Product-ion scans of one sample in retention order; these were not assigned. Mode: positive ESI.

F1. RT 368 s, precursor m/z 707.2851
#Peak m/z	RelativeIntensity [%]
308.983	6
334.012	8
337.092	9
365.017	6
365.074	18
365.138	100
366.126	23
366.149	18
393.127	6
411.058	6

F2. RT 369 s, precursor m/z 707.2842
#Peak m/z	RelativeIntensity [%]
164.080	10
215.123	6
337.111	8
365.011	12
365.136	100
366.135	28
395.041	6
408.966	7
409.045	11
411.048	9

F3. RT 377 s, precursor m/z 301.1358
#Peak m/z	RelativeIntensity [%]
85.106	67
247.236	36
257.004	35
275.150	62
283.018	69
284.019	33
299.182	100
299.346	41

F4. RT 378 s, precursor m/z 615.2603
#Peak m/z	RelativeIntensity [%]
233.065	13
249.057	12
295.095	13
337.056	27
337.104	100
338.105	32
355.176	13
362.248	12
447.042	15
593.208	18

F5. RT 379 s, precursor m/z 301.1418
#Peak m/z	RelativeIntensity [%]
171.143	27
209.025	25
211.158	19
240.241	20
253.247	16
259.054	23
262.121	18
299.063	20
299.181	14
301.145	100

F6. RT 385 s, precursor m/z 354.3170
#Peak m/z	RelativeIntensity [%]
101.045	18
163.078	22
229.002	18
303.183	20
331.222	23
331.306	100
332.206	21
332.301	22
349.311	20
354.315	94

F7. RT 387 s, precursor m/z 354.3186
#Peak m/z	RelativeIntensity [%]
97.045	34
117.050	40
202.039	20
295.046	21
331.065	25
331.302	84
332.265	31
332.296	25
333.289	29
354.319	100

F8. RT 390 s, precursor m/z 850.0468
#Peak m/z	RelativeIntensity [%]
245.941	8
247.904	8
543.882	8
543.942	19
675.969	22
807.821	9
807.891	12
808.001	100
808.939	11
809.010	34

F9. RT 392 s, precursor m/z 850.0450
#Peak m/z	RelativeIntensity [%]
234.964	7
412.943	8
590.198	8
675.984	13
807.761	10
807.885	12
808.011	100
808.971	10
809.003	12
850.042	28

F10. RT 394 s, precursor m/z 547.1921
#Peak m/z	RelativeIntensity [%]
231.122	4
233.076	15
241.020	4
304.314	4
308.160	4
337.001	6
337.104	100
338.105	15
372.927	4
399.294	6

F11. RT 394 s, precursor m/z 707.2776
#Peak m/z	RelativeIntensity [%]
322.922	6
337.105	11
338.112	8
365.017	8
365.059	15
365.133	100
366.029	8
366.143	44
462.833	7
535.300	7

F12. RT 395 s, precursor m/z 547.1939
#Peak m/z	RelativeIntensity [%]
133.957	5
177.174	3
233.006	5
233.080	17
261.108	5
299.237	5
329.218	3
337.107	100
338.106	18
512.149	3

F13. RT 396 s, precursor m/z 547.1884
#Peak m/z	RelativeIntensity [%]
231.056	6
233.071	27
236.102	6
253.088	5
288.950	5
337.045	18
337.105	100
337.164	6
338.098	18
471.231	7

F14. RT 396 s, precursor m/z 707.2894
#Peak m/z	RelativeIntensity [%]
247.035	8
337.107	26
342.066	8
364.727	8
365.083	39
365.134	100
366.134	67
373.242	8
409.046	8
474.243	9

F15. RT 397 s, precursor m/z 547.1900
#Peak m/z	RelativeIntensity [%]
101.104	9
111.959	4
233.028	4
233.081	13
335.180	7
337.102	100
338.113	21
453.970	4
474.511	4
515.310	4

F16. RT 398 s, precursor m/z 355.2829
#Peak m/z	RelativeIntensity [%]
95.015	17
121.066	15
137.133	12
313.276	10
331.291	100
332.294	33
349.276	12
349.315	10
353.269	16
355.278	64

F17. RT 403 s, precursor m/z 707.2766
#Peak m/z	RelativeIntensity [%]
329.117	7
337.051	8
337.096	12
365.077	15
365.138	100
366.063	10
366.141	22
391.081	8
395.035	6
449.080	7

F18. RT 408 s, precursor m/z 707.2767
#Peak m/z	RelativeIntensity [%]
197.000	9
337.101	12
338.088	12
362.979	9
365.132	100
366.113	18
366.137	23
367.117	13
409.036	9
409.056	8

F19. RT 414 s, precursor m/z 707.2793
#Peak m/z	RelativeIntensity [%]
163.075	7
243.099	14
337.088	23
365.125	100
366.077	7
366.138	52
409.072	11
431.940	7
437.077	7
588.335	11

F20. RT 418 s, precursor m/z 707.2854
#Peak m/z	RelativeIntensity [%]
179.011	6
240.147	5
303.745	5
337.092	24
364.962	4
365.074	14
365.132	100
366.139	25
366.197	8
409.053	6

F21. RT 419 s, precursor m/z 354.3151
#Peak m/z	RelativeIntensity [%]
97.047	31
117.073	22
246.203	21
293.211	31
295.296	24
313.298	30
315.232	23
331.221	28
331.302	100
332.298	73

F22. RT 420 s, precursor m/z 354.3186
#Peak m/z	RelativeIntensity [%]
101.044	15
105.030	12
175.143	14
313.292	41
331.158	19
331.236	13
331.297	100
332.301	25
349.303	14
354.319	69

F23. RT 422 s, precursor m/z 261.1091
#Peak m/z	RelativeIntensity [%]
260.905	6
261.032	19
261.105	100
261.211	4

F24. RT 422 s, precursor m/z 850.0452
#Peak m/z	RelativeIntensity [%]
245.931	9
286.220	9
322.948	9
337.089	8
543.979	12
563.965	13
807.934	33
807.998	100
808.942	15
809.010	15

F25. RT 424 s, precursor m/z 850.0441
#Peak m/z	RelativeIntensity [%]
236.961	11
245.939	12
337.103	10
564.963	11
695.995	19
807.869	11
807.997	100
808.999	20
811.114	10
850.057	39

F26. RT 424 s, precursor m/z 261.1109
#Peak m/z	RelativeIntensity [%]
175.140	47
183.076	86
225.113	86
235.935	71
237.996	100

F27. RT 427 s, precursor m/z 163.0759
#Peak m/z	RelativeIntensity [%]
130.024	17
163.076	100

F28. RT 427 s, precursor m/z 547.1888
#Peak m/z	RelativeIntensity [%]
233.069	7
263.052	6
299.129	8
337.109	100
338.059	15
338.102	15
339.125	7
425.260	10
444.132	10
528.049	6

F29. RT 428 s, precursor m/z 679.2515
#Peak m/z	RelativeIntensity [%]
337.102	49
338.104	9
339.105	2
365.009	2
365.135	100
366.140	21
367.145	3

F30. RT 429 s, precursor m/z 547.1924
#Peak m/z	RelativeIntensity [%]
231.068	7
233.069	9
233.108	10
245.928	5
248.917	6
337.100	100
337.278	8
338.097	19
339.124	11
371.194	8

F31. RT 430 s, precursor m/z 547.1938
#Peak m/z	RelativeIntensity [%]
115.965	6
233.082	18
249.097	5
336.999	9
337.048	11
337.101	100
337.274	10
338.075	14
338.114	18
356.102	6

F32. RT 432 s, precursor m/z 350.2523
#Peak m/z	RelativeIntensity [%]
112.019	56
220.182	33
223.036	38
239.247	31
295.195	55
313.169	35
313.275	30
314.268	30
331.173	28
331.217	100

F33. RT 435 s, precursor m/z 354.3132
#Peak m/z	RelativeIntensity [%]
97.048	11
111.062	15
133.088	13
147.069	16
313.287	24
331.237	24
331.302	100
332.301	12
349.303	15
350.335	15

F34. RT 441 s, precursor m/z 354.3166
#Peak m/z	RelativeIntensity [%]
103.058	8
117.072	8
149.102	8
183.928	8
313.287	29
331.257	16
331.305	100
332.297	16
349.312	8
354.315	73

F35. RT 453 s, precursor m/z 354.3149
#Peak m/z	RelativeIntensity [%]
97.049	14
107.058	22
117.074	15
131.090	25
147.078	13
216.930	16
313.259	13
331.300	62
332.309	38
354.318	100

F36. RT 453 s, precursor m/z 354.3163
#Peak m/z	RelativeIntensity [%]
97.042	10
99.058	9
122.061	9
131.088	9
253.274	9
313.290	23
331.238	10
331.301	96
332.302	23
354.318	100

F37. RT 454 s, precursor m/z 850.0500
#Peak m/z	RelativeIntensity [%]
322.933	12
338.083	12
635.974	11
647.303	10
675.953	16
807.856	11
807.937	42
807.987	100
808.945	27
808.996	30

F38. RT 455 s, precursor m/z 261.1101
#Peak m/z	RelativeIntensity [%]
259.097	3
261.109	100

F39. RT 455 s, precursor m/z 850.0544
#Peak m/z	RelativeIntensity [%]
249.178	11
338.118	12
367.137	16
543.965	21
675.981	12
695.952	12
808.004	100
808.912	13
808.993	21
850.063	30

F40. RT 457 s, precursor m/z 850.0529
#Peak m/z	RelativeIntensity [%]
320.917	16
515.982	16
584.009	14
656.000	19
675.977	23
807.824	16
807.889	15
807.991	100
808.936	28
850.060	55

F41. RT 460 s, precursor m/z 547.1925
#Peak m/z	RelativeIntensity [%]
233.080	16
265.096	6
294.201	4
307.151	7
307.197	6
337.103	100
338.056	7
338.078	8
338.116	21
366.132	5

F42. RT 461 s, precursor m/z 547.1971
#Peak m/z	RelativeIntensity [%]
227.180	15
233.062	13
234.089	12
316.916	11
321.919	10
337.103	100
338.081	16
339.022	10
339.114	13
545.376	9

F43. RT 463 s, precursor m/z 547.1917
#Peak m/z	RelativeIntensity [%]
233.077	31
321.939	11
331.289	8
337.053	25
337.104	100
338.013	7
338.071	8
338.107	37
339.116	7
365.096	7

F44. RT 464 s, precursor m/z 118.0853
#Peak m/z	RelativeIntensity [%]
117.047	3
118.060	18
118.087	100
118.132	7

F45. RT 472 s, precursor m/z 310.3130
#Peak m/z	RelativeIntensity [%]
114.131	62
142.128	16
150.975	32
177.166	55
184.179	46
191.156	38
204.132	52
218.875	52
232.945	13
275.273	100

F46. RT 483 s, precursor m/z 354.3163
#Peak m/z	RelativeIntensity [%]
97.050	8
121.066	9
163.081	9
253.287	9
331.219	13
331.297	100
332.296	8
332.653	10
333.329	9
349.311	15

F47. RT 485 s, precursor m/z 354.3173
#Peak m/z	RelativeIntensity [%]
95.020	9
147.086	7
307.320	8
313.292	47
314.241	8
331.299	93
332.267	10
332.304	28
349.294	12
354.315	100

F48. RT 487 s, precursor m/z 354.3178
#Peak m/z	RelativeIntensity [%]
85.098	7
99.061	11
131.091	9
274.063	7
313.293	17
331.301	100
332.309	40
333.307	17
349.308	16
354.313	69

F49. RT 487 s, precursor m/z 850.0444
#Peak m/z	RelativeIntensity [%]
276.963	9
299.926	17
431.960	8
534.940	8
655.973	9
675.976	12
807.906	17
808.001	100
809.018	15
850.036	36

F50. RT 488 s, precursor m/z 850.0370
#Peak m/z	RelativeIntensity [%]
319.932	10
337.103	8
359.937	14
418.245	8
471.953	13
675.959	15
807.796	9
808.004	100
809.036	15
850.038	20

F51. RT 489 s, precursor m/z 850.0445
#Peak m/z	RelativeIntensity [%]
184.076	18
212.869	11
230.783	12
234.955	9
263.938	12
327.985	9
592.537	9
807.882	19
808.014	100
809.005	48

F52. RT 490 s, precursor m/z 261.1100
#Peak m/z	RelativeIntensity [%]
209.123	7
220.054	5
261.111	100

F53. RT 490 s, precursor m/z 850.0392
#Peak m/z	RelativeIntensity [%]
237.948	13
245.927	18
391.943	14
541.648	14
543.924	15
563.955	25
655.958	14
807.898	27
807.999	100
809.004	31

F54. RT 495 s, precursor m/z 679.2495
#Peak m/z	RelativeIntensity [%]
337.102	41
338.110	11
365.012	2
365.133	100
366.136	18
367.118	2
367.147	3

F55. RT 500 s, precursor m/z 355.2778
#Peak m/z	RelativeIntensity [%]
95.021	49
121.045	62
125.131	36
169.151	60
277.179	24
309.198	63
313.284	28
331.298	100
349.308	46
353.271	38

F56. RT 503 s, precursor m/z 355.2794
#Peak m/z	RelativeIntensity [%]
292.896	8
331.308	9
332.128	4
349.296	11
349.317	8
352.209	6
353.255	10
355.282	100

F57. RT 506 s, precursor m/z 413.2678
#Peak m/z	RelativeIntensity [%]
286.234	56
295.205	76
301.128	71
351.820	100
365.961	56
371.743	82

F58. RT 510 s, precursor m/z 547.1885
#Peak m/z	RelativeIntensity [%]
190.898	22
233.078	16
239.935	23
285.121	15
337.064	13
337.107	100
338.072	18
338.107	20
365.120	11
405.339	11

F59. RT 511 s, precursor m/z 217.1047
#Peak m/z	RelativeIntensity [%]
148.936	17
217.108	100

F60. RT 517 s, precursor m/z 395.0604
#Peak m/z	RelativeIntensity [%]
83.057	18
189.013	25
327.233	18
329.944	7
331.175	18
335.178	21
337.098	100
338.110	44
350.129	20
373.147	10

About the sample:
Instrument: maXis
This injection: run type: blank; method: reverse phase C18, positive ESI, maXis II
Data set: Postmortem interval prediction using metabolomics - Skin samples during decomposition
